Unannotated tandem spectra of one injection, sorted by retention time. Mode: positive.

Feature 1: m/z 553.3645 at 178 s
ions = [(381.217, 5), (553.367, 100)]

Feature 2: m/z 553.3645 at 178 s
ions = [(309.207, 8), (337.240, 19), (381.223, 4), (397.226, 5), (405.322, 7), (409.244, 8), (410.247, 7), (449.283, 10), (511.241, 6), (553.370, 100)]

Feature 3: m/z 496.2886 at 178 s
ions = [(357.201, 7), (496.295, 100)]

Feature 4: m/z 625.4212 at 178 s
ions = [(135.114, 7), (271.258, 2), (301.269, 2), (353.239, 3), (371.267, 4), (437.280, 5), (465.303, 2), (545.331, 3), (625.428, 100)]

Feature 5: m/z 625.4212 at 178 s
ions = [(95.086, 48), (239.135, 60), (325.206, 60), (353.236, 79), (371.279, 66), (372.264, 45), (381.218, 50), (381.257, 82), (410.275, 40), (437.317, 61), (465.311, 100), (466.326, 41), (467.343, 48), (536.958, 57)]

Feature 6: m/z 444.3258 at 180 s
ions = [(125.095, 100), (143.106, 74), (153.125, 38), (171.141, 31), (257.167, 10), (260.166, 9), (267.187, 20), (285.203, 85), (299.217, 18), (313.232, 6), (409.288, 7), (427.289, 8), (429.079, 7), (444.331, 96)]

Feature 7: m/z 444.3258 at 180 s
ions = [(69.072, 20), (97.062, 39), (97.100, 20), (125.095, 100), (126.100, 32), (127.038, 14), (136.119, 34), (143.114, 33), (153.130, 40), (171.134, 31), (181.104, 28), (233.231, 30), (331.174, 17), (381.338, 17)]

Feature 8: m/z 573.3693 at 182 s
ions = [(62.981, 7), (93.068, 4), (205.086, 5), (206.080, 23), (215.096, 7), (223.084, 14), (233.111, 10), (261.146, 12), (289.103, 10), (365.285, 10), (457.281, 7), (513.377, 5), (540.494, 4), (573.373, 100)]

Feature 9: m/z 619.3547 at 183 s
ions = [(425.984, 1), (442.664, 1), (571.039, 1), (619.363, 100)]

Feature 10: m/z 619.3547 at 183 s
ions = [(71.084, 9), (83.049, 4), (121.065, 11), (129.059, 4), (222.140, 8), (279.148, 1), (288.158, 3), (289.208, 1), (321.196, 5), (391.142, 3), (499.302, 1), (500.307, 10), (562.493, 1), (619.361, 100)]

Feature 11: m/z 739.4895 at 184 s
ions = [(120.963, 4), (139.011, 2), (228.162, 3), (241.105, 2), (311.288, 2), (355.237, 3), (411.240, 1), (447.142, 2), (478.318, 1), (579.372, 3), (721.521, 5), (739.499, 100)]

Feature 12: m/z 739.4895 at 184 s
ions = [(83.049, 15), (85.097, 15), (93.068, 15), (95.084, 17), (227.162, 45), (335.208, 12), (353.226, 42), (409.252, 17), (410.259, 19), (495.323, 9), (579.386, 62), (580.375, 16), (580.423, 16), (739.498, 100)]

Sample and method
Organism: Antarctic bacteria
Mass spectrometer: Agilent QTOF
Study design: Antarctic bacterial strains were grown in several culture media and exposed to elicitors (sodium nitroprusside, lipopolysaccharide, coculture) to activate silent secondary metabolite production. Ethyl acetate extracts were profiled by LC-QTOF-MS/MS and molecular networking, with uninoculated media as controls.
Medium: CGA
Treatment: sodium nitroprusside (SNP)
Data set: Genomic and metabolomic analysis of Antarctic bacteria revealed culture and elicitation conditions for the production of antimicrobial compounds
